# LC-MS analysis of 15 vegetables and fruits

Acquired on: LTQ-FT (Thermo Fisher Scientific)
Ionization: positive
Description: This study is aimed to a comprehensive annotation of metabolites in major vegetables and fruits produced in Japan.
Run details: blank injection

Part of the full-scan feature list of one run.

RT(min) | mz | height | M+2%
17.04 | 581.472 | 3.4e3 | -
17.08 | 649.861 | 3.2e3 | -
17.16 | 333.299 | 3.7e3 | -
17.16 | 581.435 | 3.3e3 | -
17.84 | 249.206 | 3.5e3 | -
17.84 | 526.064 | 3.4e3 | -
17.88 | 613.739 | 3.8e3 | -
17.88 | 690.454 | 3.2e3 | -
17.97 | 581.441 | 3.6e3 | -
18.09 | 287.222 | 3.2e3 | -
18.14 | 391.284 | 4.9e3 | -
18.14 | 613.722 | 3.2e3 | -
18.26 | 249.206 | 3.6e3 | -
18.60 | 249.206 | 3.2e3 | -
18.77 | 287.221 | 3.1e3 | -
18.86 | 613.726 | 3.6e3 | -
19.03 | 526.043 | 3.5e3 | -
19.15 | 581.414 | 3.6e3 | -
19.15 | 613.714 | 3.4e3 | -
19.20 | 581.429 | 3.4e3 | -
19.62 | 526.064 | 3.2e3 | -
19.79 | 287.221 | 3.2e3 | -
19.92 | 526.053 | 3.4e3 | -
19.96 | 297.082 | 3.4e3 | -
19.96 | 581.428 | 3.1e3 | -
20.13 | 552.348 | 3.1e3 | -
20.34 | 581.410 | 3.6e3 | -
20.34 | 249.206 | 3.5e3 | -
20.34 | 526.037 | 3.3e3 | -
20.38 | 287.221 | 3.1e3 | -
20.50 | 613.709 | 3.6e3 | -
20.72 | 613.732 | 3.3e3 | -
20.72 | 526.057 | 3.2e3 | -
20.80 | 391.284 | 4.6e3 | -
21.14 | 325.210 | 3.3e3 | -
21.31 | 581.445 | 3.3e3 | -
21.35 | 287.221 | 3.3e3 | -
21.48 | 391.284 | 4.9e3 | -
21.52 | 581.430 | 3.6e3 | -
21.73 | 613.743 | 3.1e3 | -
21.82 | 249.206 | 3.6e3 | -
22.03 | 613.722 | 3.3e3 | -
22.03 | 581.422 | 3.2e3 | -
22.15 | 287.222 | 3.3e3 | -
22.20 | 649.835 | 3.3e3 | -
22.32 | 581.445 | 3.1e3 | -
22.32 | 613.747 | 3.1e3 | -
22.87 | 249.206 | 3.3e3 | -
23.12 | 581.437 | 3.6e3 | -
23.12 | 526.061 | 3.4e3 | -
23.12 | 613.737 | 3.3e3 | -
23.25 | 333.300 | 3.1e3 | -
23.38 | 613.765 | 3.4e3 | -
23.63 | 613.725 | 3.5e3 | -
23.63 | 581.426 | 3.2e3 | -
23.63 | 526.053 | 3.1e3 | -
23.80 | 249.206 | 3.6e3 | -
24.23 | 526.044 | 3.2e3 | -
24.31 | 581.417 | 3.6e3 | -
24.31 | 613.717 | 3.4e3 | -
24.31 | 526.049 | 3.3e3 | -
24.31 | 649.819 | 3.1e3 | -
24.36 | 581.434 | 3.2e3 | -
24.40 | 613.736 | 3.2e3 | -
24.65 | 613.729 | 3.3e3 | -
24.86 | 613.704 | 4.3e3 | -
24.86 | 526.031 | 4.2e3 | -
24.86 | 552.331 | 3.9e3 | -
24.86 | 480.294 | 3.2e3 | -
25.11 | 249.206 | 3.7e3 | -
25.15 | 526.053 | 3.6e3 | -
25.61 | 287.221 | 3.8e3 | -
25.61 | 613.742 | 3.2e3 | -
25.61 | 526.067 | 3.2e3 | -
25.74 | 249.206 | 3.6e3 | -
25.82 | 274.006 | 4.9e3 | -
25.99 | 613.732 | 3.6e3 | -
25.99 | 581.431 | 3.5e3 | -
25.99 | 249.206 | 3.4e3 | -
26.11 | 581.412 | 3.7e3 | -
26.11 | 613.712 | 3.4e3 | -
26.11 | 526.041 | 3.3e3 | -
26.28 | 526.059 | 3.6e3 | -
26.28 | 690.445 | 3.6e3 | -
26.28 | 649.833 | 3.4e3 | -
26.36 | 274.006 | 4.4e3 | -
26.36 | 581.430 | 3.4e3 | -
26.49 | 581.422 | 4.5e3 | -
26.49 | 613.723 | 3.9e3 | -
26.49 | 649.822 | 3.8e3 | -
26.49 | 333.300 | 3.7e3 | -
26.49 | 552.352 | 3.6e3 | -
26.49 | 690.435 | 3.3e3 | -
26.53 | 287.221 | 3.6e3 | -
26.57 | 249.206 | 3.9e3 | -
26.65 | 274.006 | 4.9e3 | -
26.86 | 333.300 | 3.3e3 | -
26.90 | 581.441 | 3.1e3 | -
27.07 | 613.715 | 3.2e3 | -
27.11 | 249.206 | 4.0e3 | -
27.24 | 1127.629 | 3.2e3 | -
27.32 | 613.740 | 3.3e3 | -
27.49 | 333.300 | 3.6e3 | -
27.53 | 325.210 | 3.1e3 | -
27.57 | 613.713 | 3.1e3 | -
27.57 | 526.040 | 3.1e3 | -
27.62 | 581.436 | 4.1e3 | -
27.70 | 581.426 | 3.2e3 | -
27.74 | 274.006 | 3.4e3 | -
27.83 | 249.206 | 4.3e3 | -
27.87 | 274.006 | 4.7e3 | -
27.87 | 613.756 | 4.0e3 | -
27.87 | 552.381 | 3.5e3 | -
27.87 | 526.083 | 3.3e3 | -
27.87 | 581.458 | 3.2e3 | -
27.95 | 287.222 | 3.6e3 | -
27.95 | 613.746 | 3.1e3 | -
28.04 | 581.447 | 3.9e3 | -
28.04 | 526.077 | 3.8e3 | -
28.04 | 649.850 | 3.2e3 | -
28.08 | 690.465 | 3.2e3 | -
28.12 | 690.449 | 3.5e3 | -
28.37 | 526.061 | 4.0e3 | -
28.37 | 649.833 | 3.6e3 | -
28.37 | 333.300 | 3.2e3 | -
28.42 | 613.734 | 4.0e3 | -
28.63 | 581.448 | 3.6e3 | -
28.75 | 581.437 | 3.6e3 | -
28.75 | 526.063 | 3.3e3 | -
28.96 | 581.429 | 3.9e3 | -
29.13 | 287.222 | 3.3e3 | -
29.43 | 249.206 | 4.4e3 | -
29.43 | 526.058 | 3.4e3 | -
29.72 | 249.206 | 4.3e3 | -
29.81 | 581.419 | 3.5e3 | -
29.89 | 325.210 | 3.3e3 | -
29.97 | 581.433 | 3.6e3 | -
30.02 | 649.836 | 3.1e3 | -
30.36 | 613.731 | 3.2e3 | -
30.40 | 526.059 | 3.1e3 | -
30.49 | 249.206 | 4.1e3 | -
30.57 | 613.739 | 3.6e3 | -
30.69 | 581.423 | 3.1e3 | -
31.00 | 287.222 | 3.2e3 | -
31.04 | 333.300 | 3.3e3 | -
31.09 | 581.440 | 3.1e3 | -
31.25 | 333.300 | 3.8e3 | -
31.55 | 249.206 | 4.5e3 | -
31.76 | 613.745 | 3.5e3 | -
31.85 | 287.221 | 3.3e3 | -
31.89 | 649.844 | 3.1e3 | -
31.93 | 581.443 | 3.4e3 | -
32.05 | 249.206 | 4.0e3 | -
32.27 | 613.756 | 4.3e3 | -
32.27 | 581.453 | 4.2e3 | -
32.27 | 249.206 | 4.1e3 | -
32.27 | 526.078 | 4.0e3 | -
32.27 | 649.856 | 3.8e3 | -
32.27 | 480.333 | 3.1e3 | -
32.48 | 287.222 | 3.3e3 | -
32.73 | 249.206 | 4.5e3 | -
32.77 | 526.080 | 3.4e3 | -
32.81 | 613.753 | 3.4e3 | -
32.85 | 287.221 | 3.8e3 | -
33.06 | 249.206 | 4.5e3 | -
33.15 | 581.447 | 3.3e3 | -
33.15 | 526.072 | 3.2e3 | -
33.32 | 526.086 | 3.6e3 | -
33.32 | 581.462 | 3.6e3 | -
33.32 | 613.764 | 3.5e3 | -
33.69 | 333.300 | 4.0e3 | -
33.69 | 287.221 | 3.2e3 | -
33.78 | 613.741 | 3.6e3 | -
33.86 | 249.206 | 4.3e3 | -
33.86 | 581.437 | 3.6e3 | -
33.99 | 552.378 | 3.5e3 | -
34.07 | 526.083 | 3.1e3 | -
34.11 | 581.440 | 3.3e3 | -
34.15 | 581.428 | 3.5e3 | -
34.15 | 287.222 | 3.5e3 | -
34.19 | 613.729 | 3.7e3 | -
34.19 | 526.055 | 3.2e3 | -
34.36 | 613.716 | 3.4e3 | -
34.36 | 581.415 | 3.3e3 | -
34.45 | 249.206 | 4.9e3 | -
34.45 | 333.300 | 3.3e3 | -
34.53 | 581.418 | 3.3e3 | -
34.53 | 649.820 | 3.2e3 | -
34.65 | 581.442 | 3.5e3 | -
34.65 | 552.374 | 3.3e3 | -
34.73 | 249.206 | 5.1e3 | -
34.73 | 526.055 | 3.7e3 | -
34.73 | 552.357 | 3.2e3 | -
35.03 | 613.732 | 3.3e3 | -
35.27 | 613.766 | 3.3e3 | -
35.40 | 581.438 | 3.3e3 | -
35.61 | 333.300 | 3.3e3 | -
35.65 | 526.071 | 3.3e3 | -
35.73 | 581.455 | 3.9e3 | -
35.73 | 552.381 | 3.4e3 | -
35.73 | 690.472 | 3.3e3 | -
35.77 | 613.761 | 4.0e3 | -
35.77 | 526.083 | 3.6e3 | -
35.94 | 613.741 | 3.4e3 | -
36.02 | 249.206 | 5.0e3 | -
36.06 | 581.466 | 3.2e3 | -
36.06 | 613.770 | 3.1e3 | -
36.23 | 287.221 | 3.1e3 | -
36.35 | 249.206 | 4.6e3 | -
36.39 | 613.740 | 3.6e3 | -
36.39 | 526.065 | 3.5e3 | -
36.39 | 552.366 | 3.2e3 | -
36.39 | 649.839 | 3.2e3 | -
36.48 | 333.300 | 3.5e3 | -
36.56 | 287.221 | 3.3e3 | -
36.64 | 613.728 | 3.1e3 | -
36.73 | 333.300 | 3.8e3 | -
36.73 | 392.287 | 3.3e3 | -
36.77 | 581.444 | 3.5e3 | -
36.81 | 526.069 | 3.1e3 | -
36.89 | 613.753 | 4.3e3 | -
36.89 | 581.451 | 4.2e3 | -
36.89 | 526.076 | 3.8e3 | -
36.89 | 649.855 | 3.6e3 | -
36.89 | 690.463 | 3.3e3 | -
36.89 | 480.333 | 3.2e3 | -
36.93 | 249.206 | 4.9e3 | -
36.97 | 287.221 | 3.3e3 | -
37.10 | 249.206 | 5.6e3 | -
37.14 | 581.462 | 3.2e3 | -
37.22 | 581.486 | 3.2e3 | -
37.22 | 526.107 | 3.2e3 | -
37.30 | 581.470 | 3.5e3 | -
37.30 | 613.773 | 3.4e3 | -
37.34 | 552.409 | 3.8e3 | -
37.34 | 649.890 | 3.7e3 | -
37.38 | 333.300 | 3.6e3 | -
37.59 | 613.753 | 3.6e3 | -
37.67 | 526.098 | 3.2e3 | -
37.71 | 526.092 | 3.3e3 | -
37.84 | 613.749 | 3.7e3 | -
37.89 | 552.391 | 3.4e3 | -
37.93 | 333.300 | 3.7e3 | -
38.01 | 249.206 | 5.2e3 | -
38.05 | 613.753 | 3.9e3 | -
38.05 | 581.451 | 3.6e3 | -
38.10 | 526.074 | 3.6e3 | -
38.18 | 581.476 | 3.6e3 | -
38.18 | 526.100 | 3.5e3 | -
38.18 | 392.287 | 3.2e3 | -
38.22 | 526.084 | 4.0e3 | -
38.30 | 613.775 | 3.8e3 | -
38.30 | 581.466 | 3.4e3 | -
38.30 | 333.300 | 3.3e3 | -
38.30 | 526.090 | 3.1e3 | -
38.34 | 649.868 | 3.4e3 | -
38.34 | 690.485 | 3.3e3 | -
38.38 | 552.399 | 3.4e3 | -
38.46 | 526.074 | 3.9e3 | -
38.50 | 581.448 | 4.2e3 | -
38.50 | 613.756 | 4.0e3 | -
38.50 | 552.382 | 3.5e3 | -
38.54 | 649.859 | 3.5e3 | -
38.63 | 581.468 | 3.6e3 | -
38.63 | 526.094 | 3.6e3 | -
38.75 | 581.484 | 3.9e3 | -
38.75 | 552.411 | 3.4e3 | -
38.75 | 526.106 | 3.4e3 | -
38.75 | 649.894 | 3.2e3 | -
38.83 | 526.081 | 3.7e3 | -
38.87 | 333.300 | 3.5e3 | -
38.95 | 613.761 | 3.6e3 | -
38.95 | 552.386 | 3.2e3 | -
38.99 | 432.280 | 5.2e3 | -
38.99 | 415.253 | 4.2e3 | -
38.99 | 460.311 | 3.2e3 | -
39.03 | 249.206 | 5.3e3 | -
39.08 | 581.457 | 3.4e3 | -
39.28 | 613.788 | 3.5e3 | -
39.40 | 581.454 | 4.2e3 | -
39.40 | 613.755 | 3.8e3 | -
39.40 | 649.860 | 3.6e3 | -
39.40 | 690.474 | 3.4e3 | -
39.44 | 613.773 | 4.6e3 | -
39.44 | 526.090 | 4.0e3 | -
39.44 | 287.222 | 3.5e3 | -
39.44 | 649.871 | 3.4e3 | -
39.56 | 392.287 | 3.1e3 | -
39.73 | 333.300 | 3.6e3 | -
39.77 | 649.891 | 3.8e3 | -
39.81 | 526.106 | 4.1e3 | -
39.89 | 581.469 | 4.1e3 | -
39.93 | 690.490 | 3.5e3 | -
39.97 | 613.800 | 3.7e3 | -
39.97 | 581.496 | 3.6e3 | -
39.97 | 552.421 | 3.4e3 | -
40.09 | 526.097 | 4.2e3 | -
40.09 | 552.402 | 4.2e3 | -
40.09 | 649.881 | 3.8e3 | -
40.09 | 690.499 | 3.5e3 | -
40.17 | 476.306 | 6.8e3 | -
40.17 | 249.206 | 5.5e3 | -
40.17 | 459.280 | 3.7e3 | -
40.21 | 504.338 | 3.4e3 | -
40.21 | 526.089 | 3.4e3 | -
40.33 | 649.895 | 3.4e3 | -
40.33 | 552.415 | 3.4e3 | -
40.46 | 249.206 | 5.6e3 | -
40.46 | 581.475 | 4.7e3 | -
40.46 | 613.779 | 4.6e3 | -
40.46 | 287.222 | 3.7e3 | -
40.46 | 480.350 | 3.3e3 | -
40.50 | 613.764 | 3.2e3 | -
40.54 | 199.988 | 3.5e3 | -
40.66 | 613.769 | 4.1e3 | -
40.66 | 552.394 | 3.6e3 | -
40.66 | 526.091 | 3.6e3 | -
40.66 | 690.488 | 3.3e3 | -
40.82 | 333.300 | 4.2e3 | -
40.82 | 613.743 | 3.3e3 | -
40.86 | 581.446 | 3.8e3 | -
40.86 | 552.375 | 3.8e3 | -
40.86 | 649.849 | 3.5e3 | -
40.90 | 392.287 | 3.3e3 | -
41.06 | 613.761 | 3.7e3 | -
41.15 | 249.206 | 5.3e3 | -
41.15 | 526.076 | 3.9e3 | -
41.15 | 552.380 | 3.7e3 | -
41.15 | 198.185 | 3.2e3 | -
41.19 | 649.856 | 3.5e3 | -
41.19 | 690.469 | 3.4e3 | -
41.23 | 503.306 | 4.3e3 | -
41.23 | 548.363 | 3.8e3 | -
41.27 | 581.459 | 4.3e3 | -
41.27 | 526.083 | 4.1e3 | -
41.27 | 552.387 | 3.6e3 | -
41.27 | 649.865 | 3.5e3 | -
41.27 | 690.479 | 3.4e3 | -
41.39 | 613.752 | 4.2e3 | -
41.39 | 581.450 | 4.0e3 | -
41.67 | 249.206 | 6.5e3 | -
41.79 | 333.300 | 3.3e3 | -
41.96 | 649.875 | 3.2e3 | -
42.04 | 613.782 | 4.2e3 | -
42.04 | 581.477 | 3.9e3 | -
42.04 | 526.102 | 3.9e3 | -
42.04 | 649.887 | 3.7e3 | -
42.04 | 690.501 | 3.3e3 | -
42.08 | 581.488 | 4.1e3 | -
42.08 | 649.896 | 3.8e3 | -
42.08 | 480.364 | 3.1e3 | -
42.12 | 613.790 | 4.3e3 | -
42.12 | 547.332 | 4.2e3 | -
42.12 | 581.482 | 3.6e3 | -
42.12 | 526.109 | 3.5e3 | -
42.12 | 552.413 | 3.4e3 | -
42.12 | 690.509 | 3.2e3 | -
42.20 | 526.082 | 3.3e3 | -
42.24 | 436.342 | 5.7e3 | -
42.28 | 613.771 | 4.8e3 | -
42.28 | 581.467 | 4.5e3 | -
42.28 | 526.089 | 4.3e3 | -
42.28 | 649.874 | 3.9e3 | -
42.28 | 690.491 | 3.6e3 | -
42.28 | 480.344 | 3.3e3 | -
42.32 | 552.390 | 4.2e3 | -
42.40 | 333.300 | 3.7e3 | -
42.44 | 249.206 | 5.9e3 | -
42.44 | 613.776 | 4.4e3 | -
42.44 | 581.472 | 4.1e3 | -
42.44 | 526.096 | 4.0e3 | -
42.44 | 552.400 | 3.9e3 | -
42.44 | 480.348 | 3.2e3 | -
42.48 | 649.880 | 3.5e3 | -
42.64 | 613.787 | 4.5e3 | -
42.64 | 581.484 | 4.1e3 | -
42.64 | 526.105 | 4.1e3 | -
42.64 | 552.410 | 3.9e3 | -
42.64 | 480.358 | 3.2e3 | -
42.84 | 526.085 | 4.2e3 | -
42.84 | 552.386 | 4.0e3 | -
42.84 | 581.458 | 3.9e3 | -
42.84 | 649.860 | 3.6e3 | -
42.84 | 690.475 | 3.3e3 | -
42.88 | 526.079 | 4.1e3 | -
42.88 | 613.757 | 4.1e3 | -
42.96 | 591.359 | 3.7e3 | -
43.00 | 392.287 | 3.5e3 | -
43.04 | 613.777 | 4.0e3 | -
43.04 | 581.474 | 3.9e3 | -
43.04 | 526.097 | 3.8e3 | -
43.04 | 552.400 | 3.4e3 | -
43.08 | 249.206 | 5.4e3 | -
43.12 | 333.300 | 4.0e3 | -
43.12 | 198.185 | 3.2e3 | -
43.24 | 526.078 | 3.6e3 | -
43.28 | 649.881 | 3.1e3 | -
43.32 | 613.764 | 4.5e3 | -
43.32 | 581.467 | 4.3e3 | -
43.32 | 649.867 | 3.4e3 | -
